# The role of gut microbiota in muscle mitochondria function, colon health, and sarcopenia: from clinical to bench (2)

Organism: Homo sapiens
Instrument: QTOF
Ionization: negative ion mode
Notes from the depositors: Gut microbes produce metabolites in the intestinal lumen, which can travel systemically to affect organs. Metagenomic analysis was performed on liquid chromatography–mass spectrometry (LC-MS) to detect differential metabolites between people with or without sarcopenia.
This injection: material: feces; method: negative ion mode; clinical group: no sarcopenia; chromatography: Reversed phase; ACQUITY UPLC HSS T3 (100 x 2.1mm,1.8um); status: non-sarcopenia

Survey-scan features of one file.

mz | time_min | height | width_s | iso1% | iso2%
317.150 | 4.74 | 5.1e3 | 3 | 20 | -
687.269 | 4.74 | 3.4e3 | 4 | 31 | 15
625.278 | 4.74 | 2.3e3 | 5 | 37 | 41
259.061 | 4.79 | 5.9e3 | 4 | 15 | -
407.279 | 4.84 | 1.0e4 | 3 | 23 | -
443.256 | 4.84 | 2.2e3 | 3 | 28 | 35
470.274 | 4.85 | 1.7e3 | 3 | - | -
261.077 | 4.88 | 1.5e3 | 3 | - | -
549.233 | 4.89 | 1.2e4 | 3 | 22 | 4
301.144 | 4.94 | 1.7e3 | 3 | - | -
594.218 | 4.99 | 1.7e3 | 3 | 33 | -
531.223 | 4.99 | 1.6e4 | 3 | 23 | 4
413.163 | 4.99 | 7.2e3 | 4 | 18 | 6
319.191 | 4.99 | 4.3e3 | 3 | 21 | -
413.199 | 4.99 | 3.2e3 | 3 | 21 | -
407.279 | 5.04 | 2.3e3 | 3 | 22 | -
201.113 | 5.04 | 1.6e3 | 7 | - | -
651.383 | 5.06 | 1.6e3 | 3 | 42 | -
479.264 | 5.07 | 1.1e4 | 3 | 24 | -
542.259 | 5.07 | 4.1e3 | 3 | 25 | -
515.240 | 5.07 | 1.7e3 | 3 | 32 | 37
219.845 | 5.13 | 6.4e3 | 59 | - | -
305.081 | 5.15 | 3.0e4 | 3 | 7 | 3
376.103 | 5.16 | 4.7e3 | 3 | 21 | -
313.108 | 5.16 | 4.6e3 | 3 | 20 | -
115.077 | 5.18 | 2.1e3 | 3 | - | -
405.264 | 5.23 | 3.0e3 | 3 | 25 | -
261.076 | 5.23 | 1.5e3 | 3 | - | -
407.280 | 5.28 | 2.5e4 | 3 | 19 | 3
443.256 | 5.28 | 6.3e3 | 3 | 21 | 32
470.274 | 5.28 | 1.7e3 | 3 | - | -
188.072 | 5.29 | 5.3e3 | 3 | 14 | -
127.077 | 5.31 | 2.3e5 | 3 | 5 | -
171.103 | 5.31 | 2.2e3 | 42 | - | -
285.065 | 5.31 | 2.2e3 | 3 | - | -
209.079 | 5.32 | 2.8e3 | 3 | - | -
288.040 | 5.32 | 1.3e3 | 3 | - | -
149.061 | 5.35 | 2.6e4 | 3 | 7 | -
407.280 | 5.38 | 5.9e3 | 3 | 22 | -
443.256 | 5.38 | 1.5e3 | 3 | 31 | 30
294.138 | 5.38 | 2.1e3 | 3 | 13 | -
319.191 | 5.40 | 1.3e4 | 3 | 15 | -
173.118 | 5.40 | 6.3e3 | 26 | 10 | -
480.032 | 5.40 | 1.9e3 | 3 | 23 | 105
515.267 | 5.47 | 1.8e3 | 3 | 35 | -
405.264 | 5.50 | 1.5e4 | 3 | 20 | 4
465.285 | 5.50 | 3.7e3 | 3 | 27 | -
441.240 | 5.50 | 3.6e3 | 3 | 23 | 25
271.061 | 5.52 | 3.6e3 | 3 | 13 | -
537.179 | 5.53 | 3.9e3 | 3 | 28 | -
174.997 | 5.53 | 1.8e3 | 3 | - | -
257.819 | 5.58 | 5.2e3 | 125 | - | -
318.138 | 5.58 | 2.4e3 | 3 | - | -
473.217 | 5.59 | 4.1e3 | 3 | 24 | -
221.843 | 5.59 | 3.9e3 | 58 | - | -
273.077 | 5.60 | 1.9e3 | 3 | - | -
215.129 | 5.62 | 1.4e3 | 3 | - | -
308.153 | 5.62 | 1.4e3 | 7 | - | -
471.201 | 5.64 | 3.7e3 | 3 | 32 | -
170.997 | 5.64 | 1.6e3 | 5 | - | -
345.227 | 5.64 | 1.4e3 | 3 | - | -
515.228 | 5.65 | 4.4e4 | 3 | 21 | 4
491.183 | 5.65 | 2.2e4 | 3 | 22 | 25
534.196 | 5.65 | 2.5e3 | 3 | 28 | -
518.202 | 5.66 | 2.2e4 | 3 | 19 | 5
61.989 | 5.66 | 8.6e3 | 4 | - | -
209.949 | 5.70 | 3.1e3 | 25 | - | -
269.045 | 5.71 | 2.4e3 | 3 | - | -
487.236 | 5.71 | 1.9e3 | 3 | 35 | -
204.100 | 5.74 | 1.7e4 | 3 | 11 | -
336.148 | 5.74 | 1.5e4 | 3 | 12 | 4
470.275 | 5.75 | 3.9e4 | 3 | 18 | 2
61.989 | 5.75 | 9.2e3 | 4 | - | -
532.144 | 5.75 | 1.9e3 | 4 | 34 | 73
527.228 | 5.75 | 1.5e3 | 4 | 29 | -
505.247 | 5.75 | 1.5e3 | 4 | - | -
407.280 | 5.76 | 1.5e5 | 4 | 18 | 2
443.257 | 5.76 | 6.4e4 | 3 | 16 | 22
815.567 | 5.76 | 4.7e4 | 2 | 40 | 8
197.808 | 5.76 | 8.7e3 | 126 | - | -
568.120 | 5.76 | 3.4e3 | 4 | 26 | 92
492.256 | 5.76 | 2.6e3 | 4 | 30 | -
465.238 | 5.76 | 2.2e3 | 4 | 24 | 37
445.190 | 5.76 | 1.4e3 | 4 | - | -
195.811 | 5.77 | 7.5e3 | 126 | - | -
199.805 | 5.77 | 4.0e3 | 127 | - | -
227.129 | 5.77 | 3.0e3 | 4 | 13 | -
242.176 | 5.80 | 5.0e3 | 3 | 15 | -
441.240 | 5.82 | 2.3e3 | 7 | 23 | -
405.264 | 5.82 | 9.0e3 | 6 | 20 | -
465.285 | 5.82 | 4.7e3 | 3 | 18 | -
360.108 | 5.85 | 3.4e3 | 3 | 19 | -
297.113 | 5.85 | 1.7e3 | 3 | 18 | -
971.483 | 5.86 | 2.2e3 | 3 | 53 | -
517.243 | 5.86 | 1.8e3 | 2 | 34 | -
493.197 | 5.86 | 1.7e3 | 3 | 30 | 29
520.216 | 5.87 | 1.4e3 | 3 | 38 | -
329.232 | 5.87 | 3.0e3 | 6 | 16 | -
332.153 | 5.87 | 1.4e3 | 9 | - | -
518.202 | 5.89 | 2.7e3 | 3 | 28 | -
